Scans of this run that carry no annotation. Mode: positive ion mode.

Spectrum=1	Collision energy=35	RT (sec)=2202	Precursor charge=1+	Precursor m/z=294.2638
peak_mz	I(rel)
173.1813	2
248.9921	100

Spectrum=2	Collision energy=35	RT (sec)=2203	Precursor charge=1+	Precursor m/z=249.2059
peak_mz	I(rel)
100.9693	4
117.1437	9
172.9974	100
175.0131	3
230.9545	5

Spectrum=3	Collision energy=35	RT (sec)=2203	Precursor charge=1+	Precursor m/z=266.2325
peak_mz	I(rel)
249.0790	100

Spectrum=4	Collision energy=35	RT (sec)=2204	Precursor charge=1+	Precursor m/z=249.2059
peak_mz	I(rel)
115.1318	22
116.1159	21
116.8461	6
118.0132	7
133.0181	5
173.2119	49
174.1385	100
192.1625	5
204.2412	4
205.1360	4
209.0969	11
227.1077	3
229.2448	30
232.0953	7
233.1731	3
234.9930	8
235.9128	3
237.8343	6

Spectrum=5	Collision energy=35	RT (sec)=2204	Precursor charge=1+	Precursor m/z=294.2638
peak_mz	I(rel)
173.0901	3
249.0705	100

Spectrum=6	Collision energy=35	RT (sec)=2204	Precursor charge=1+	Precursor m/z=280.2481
peak_mz	I(rel)
249.0214	100
265.0135	31

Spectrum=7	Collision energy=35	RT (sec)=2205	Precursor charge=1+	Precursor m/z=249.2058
peak_mz	I(rel)
115.0986	23
172.9596	100
174.9351	5
231.1081	4

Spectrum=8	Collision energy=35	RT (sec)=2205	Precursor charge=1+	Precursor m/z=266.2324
peak_mz	I(rel)
249.1558	100
251.0521	3

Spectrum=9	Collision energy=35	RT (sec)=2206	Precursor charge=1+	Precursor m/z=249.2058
peak_mz	I(rel)
102.1072	8
115.0941	25
116.0555	21
117.1244	6
173.0200	31
174.0589	100
204.2256	5
206.9823	3
208.2588	4
209.0717	9
222.1175	3
229.2629	15
229.8991	8
232.2250	17
235.2156	3

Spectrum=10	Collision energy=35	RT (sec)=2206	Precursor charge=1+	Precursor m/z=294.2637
peak_mz	I(rel)
173.1706	2
248.9983	100

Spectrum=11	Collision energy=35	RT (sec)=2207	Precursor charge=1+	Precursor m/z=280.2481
peak_mz	I(rel)
249.0196	100
265.1065	28

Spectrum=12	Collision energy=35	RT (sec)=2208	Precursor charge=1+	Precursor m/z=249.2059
peak_mz	I(rel)
101.0439	4
115.0051	29
117.0968	8
173.0155	100
175.1459	3
231.0927	5

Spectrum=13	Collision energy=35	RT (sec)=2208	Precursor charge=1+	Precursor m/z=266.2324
peak_mz	I(rel)
249.1581	100

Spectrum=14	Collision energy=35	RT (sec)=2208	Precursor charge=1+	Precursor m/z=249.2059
peak_mz	I(rel)
101.0669	4
114.9262	23
116.0397	32
116.9971	11
173.0528	35
174.0926	100
194.2116	4
204.0168	8
207.1894	5
209.1080	11
232.0739	18
244.8887	5

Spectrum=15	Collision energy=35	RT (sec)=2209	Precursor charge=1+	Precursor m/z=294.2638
peak_mz	I(rel)
173.0883	2
249.0423	100

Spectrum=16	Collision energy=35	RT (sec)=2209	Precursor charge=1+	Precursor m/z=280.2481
peak_mz	I(rel)
249.0609	100
262.0818	3
265.0387	43

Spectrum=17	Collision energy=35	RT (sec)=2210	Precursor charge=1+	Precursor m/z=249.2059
peak_mz	I(rel)
114.9760	32
117.0210	10
172.9774	100
174.9168	5
230.9713	5

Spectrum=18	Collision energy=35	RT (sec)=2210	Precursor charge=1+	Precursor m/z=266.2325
peak_mz	I(rel)
249.0961	100
251.0895	3

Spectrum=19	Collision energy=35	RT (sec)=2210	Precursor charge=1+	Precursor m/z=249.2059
peak_mz	I(rel)
117.0975	7
118.1604	4
172.9866	28
174.1438	100
176.2050	4
188.1244	3
192.0722	3
209.0933	15
231.7760	3

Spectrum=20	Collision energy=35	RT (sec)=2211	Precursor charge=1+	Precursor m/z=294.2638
peak_mz	I(rel)
173.2825	2
248.5645	24
249.1851	100

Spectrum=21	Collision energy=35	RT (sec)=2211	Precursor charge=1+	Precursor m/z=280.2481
peak_mz	I(rel)
248.9956	100
265.1348	44

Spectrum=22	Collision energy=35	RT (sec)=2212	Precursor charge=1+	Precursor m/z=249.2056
peak_mz	I(rel)
114.9727	35
117.0715	10
172.9818	100
175.0262	4
231.0573	5

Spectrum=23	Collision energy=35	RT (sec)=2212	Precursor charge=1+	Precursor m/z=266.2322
peak_mz	I(rel)
248.9869	100

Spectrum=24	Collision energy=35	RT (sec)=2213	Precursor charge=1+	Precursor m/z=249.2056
peak_mz	I(rel)
101.1046	5
102.0859	4
116.0579	17
118.1110	6
173.0522	39
174.0911	100
175.0855	2
175.9723	3
209.0632	6
231.9305	12

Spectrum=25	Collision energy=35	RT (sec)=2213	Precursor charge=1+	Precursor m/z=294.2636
peak_mz	I(rel)
173.0935	3
249.0540	100

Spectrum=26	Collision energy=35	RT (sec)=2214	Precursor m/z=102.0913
peak_mz	I(rel)
60.1679	74
74.1508	21
81.6720	100
84.5316	3
85.2740	3
90.4472	30

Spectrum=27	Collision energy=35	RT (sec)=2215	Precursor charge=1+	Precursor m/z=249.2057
peak_mz	I(rel)
115.0562	26
117.1190	8
173.0519	100
175.0863	4
230.9119	5

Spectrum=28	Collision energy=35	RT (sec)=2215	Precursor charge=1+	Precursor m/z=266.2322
peak_mz	I(rel)
249.0640	100
251.0702	5

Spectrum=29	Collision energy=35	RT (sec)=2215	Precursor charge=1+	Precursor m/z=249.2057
peak_mz	I(rel)
100.9533	4
102.1055	4
115.0802	20
116.0752	22
118.1455	6
133.9745	3
136.0973	3
173.0730	24
174.0076	100
176.0765	5
209.0696	8
222.1166	2
229.1105	7
229.7985	20
232.1901	13
238.0809	4

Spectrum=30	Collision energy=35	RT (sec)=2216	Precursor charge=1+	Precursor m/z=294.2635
peak_mz	I(rel)
172.8409	2
249.0786	100
276.3046	3

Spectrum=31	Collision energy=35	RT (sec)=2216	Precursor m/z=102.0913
peak_mz	I(rel)
60.1468	100
74.1561	25
81.7045	73
84.9765	4
90.4615	26

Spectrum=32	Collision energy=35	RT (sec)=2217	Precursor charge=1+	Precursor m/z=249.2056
peak_mz	I(rel)
101.0543	6
114.9325	37
172.1562	8
173.0362	100
175.0695	5
230.8876	7

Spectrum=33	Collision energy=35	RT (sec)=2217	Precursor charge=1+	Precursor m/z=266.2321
peak_mz	I(rel)
225.0710	2
238.2614	4
249.1892	100
251.0320	6

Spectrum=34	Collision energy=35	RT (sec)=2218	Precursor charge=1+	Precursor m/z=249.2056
peak_mz	I(rel)
101.0987	2
114.0594	4
115.0427	25
116.0593	19
117.0615	7
118.1055	4
173.0858	38
174.0466	100
189.9686	2
209.0090	9
226.9741	3
229.1445	10
229.7942	11
231.9556	13

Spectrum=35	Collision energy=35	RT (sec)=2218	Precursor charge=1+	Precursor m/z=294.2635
peak_mz	I(rel)
172.9857	2
249.1591	100
276.1708	3

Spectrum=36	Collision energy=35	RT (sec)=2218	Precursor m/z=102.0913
peak_mz	I(rel)
60.1799	90
74.2484	20
81.6910	100
85.0747	7
90.4407	39

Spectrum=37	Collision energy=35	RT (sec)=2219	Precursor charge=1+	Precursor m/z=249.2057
peak_mz	I(rel)
101.0564	6
114.9736	40
173.0834	100
175.1011	5
230.9636	5

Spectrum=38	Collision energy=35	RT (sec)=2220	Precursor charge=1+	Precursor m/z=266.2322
peak_mz	I(rel)
221.2025	2
225.0630	2
249.0294	100
251.0210	4

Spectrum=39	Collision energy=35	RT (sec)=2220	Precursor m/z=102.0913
peak_mz	I(rel)
60.1402	76
60.9751	3
74.2197	23
81.6299	100
85.1372	4
90.3954	27

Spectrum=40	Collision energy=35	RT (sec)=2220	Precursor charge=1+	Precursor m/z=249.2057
peak_mz	I(rel)
102.0670	3
115.0029	20
115.9730	26
117.0965	9
172.7980	18
173.9374	100
204.1884	6
209.1013	5
226.8025	2
229.1086	12
231.9945	20
234.2519	3
238.1280	10
241.1020	3

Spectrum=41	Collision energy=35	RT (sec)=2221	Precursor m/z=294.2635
peak_mz	I(rel)
172.9962	4
249.0715	100
276.1731	5
277.1990	2

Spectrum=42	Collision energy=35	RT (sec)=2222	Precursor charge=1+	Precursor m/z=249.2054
peak_mz	I(rel)
101.0210	7
115.1060	29
117.0714	11
173.0676	100
175.0025	6
231.0560	6

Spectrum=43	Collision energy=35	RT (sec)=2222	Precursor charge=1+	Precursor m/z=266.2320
peak_mz	I(rel)
248.9382	100
251.0627	7

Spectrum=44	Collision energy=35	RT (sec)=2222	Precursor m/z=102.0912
peak_mz	I(rel)
56.4230	3
60.1570	100
61.1879	5
74.1286	29
81.6322	94
84.6283	6
90.2147	30

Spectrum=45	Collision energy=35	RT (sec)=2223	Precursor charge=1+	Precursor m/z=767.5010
peak_mz	I(rel)
636.4023	3
654.2784	6
722.2133	3
731.3892	5
739.3729	8
749.4055	100

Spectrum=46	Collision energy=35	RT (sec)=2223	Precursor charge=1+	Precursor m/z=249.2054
peak_mz	I(rel)
114.9720	19
116.0611	20
117.1323	8
135.9740	3
172.8852	19
174.0244	100
174.9016	3
175.9585	3
209.1340	4
229.1295	18
229.8052	15
232.0662	18
238.1685	3

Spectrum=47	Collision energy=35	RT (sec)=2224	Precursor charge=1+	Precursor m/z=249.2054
peak_mz	I(rel)
115.0628	27
117.0675	11
172.9797	100
174.9256	5
230.9626	7

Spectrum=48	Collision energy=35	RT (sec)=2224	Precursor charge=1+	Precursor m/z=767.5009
peak_mz	I(rel)
636.3046	3
654.3558	6
722.3553	3
731.4290	5
739.3736	7
749.3865	100

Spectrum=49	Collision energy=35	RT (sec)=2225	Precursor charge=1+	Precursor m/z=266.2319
peak_mz	I(rel)
224.2151	6
225.1088	4
238.2603	2
249.1364	100
251.0128	9

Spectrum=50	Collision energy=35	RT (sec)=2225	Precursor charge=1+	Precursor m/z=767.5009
peak_mz	I(rel)
637.3726	2
654.2858	3
655.2883	5
722.4935	3
723.3580	3
724.3271	2
732.4240	5
739.3244	3
740.3603	6
749.3759	49
750.3890	100

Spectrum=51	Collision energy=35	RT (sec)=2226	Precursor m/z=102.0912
peak_mz	I(rel)
60.1418	100
61.1085	3
74.1861	24
81.6890	82
85.2105	5
89.8451	9
90.5560	22

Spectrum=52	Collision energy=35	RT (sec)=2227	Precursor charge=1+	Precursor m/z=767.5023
peak_mz	I(rel)
636.3100	3
654.3806	6
722.3406	4
723.3563	3
731.3849	4
739.3803	8
740.4089	2
749.4384	100
750.4190	29

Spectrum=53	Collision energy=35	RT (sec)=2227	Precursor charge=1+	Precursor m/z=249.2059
peak_mz	I(rel)
117.0140	11
173.0835	100
175.0342	8
231.1822	8

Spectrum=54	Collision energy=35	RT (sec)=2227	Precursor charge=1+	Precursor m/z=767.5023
peak_mz	I(rel)
637.3581	3
654.2407	2
655.4145	6
722.1822	3
723.2951	5
732.5242	6
740.4302	7
749.6381	52
750.4384	100

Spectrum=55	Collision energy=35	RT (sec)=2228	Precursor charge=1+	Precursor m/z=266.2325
peak_mz	I(rel)
123.1484	2
225.1514	4
238.1577	2
248.2927	33
249.0459	100
250.9364	9

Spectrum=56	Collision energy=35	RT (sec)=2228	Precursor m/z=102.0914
peak_mz	I(rel)
60.1347	88
74.1498	17
81.6905	100
85.1355	3
90.4641	35

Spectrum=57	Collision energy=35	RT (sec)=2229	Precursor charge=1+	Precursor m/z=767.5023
peak_mz	I(rel)
636.2700	3
654.2980	6
722.3784	4
723.3490	2
731.4124	5
739.3530	8
740.4052	2
749.4099	100
750.3621	34

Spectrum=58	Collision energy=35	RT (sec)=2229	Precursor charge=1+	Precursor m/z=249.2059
peak_mz	I(rel)
114.9362	29
117.0783	10
173.0030	100
175.1043	6
230.9197	8

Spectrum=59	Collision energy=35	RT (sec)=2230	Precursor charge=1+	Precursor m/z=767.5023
peak_mz	I(rel)
637.4363	3
654.2557	4
655.3989	6
722.2465	3
723.3044	5
732.4748	6
739.3215	4
740.3656	8
749.5737	75
750.4373	100

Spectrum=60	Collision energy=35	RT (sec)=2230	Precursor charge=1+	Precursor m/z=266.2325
peak_mz	I(rel)
223.0748	3
237.8871	2
248.8933	100
250.9937	7

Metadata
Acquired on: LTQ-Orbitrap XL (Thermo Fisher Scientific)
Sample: a blank or control run
Data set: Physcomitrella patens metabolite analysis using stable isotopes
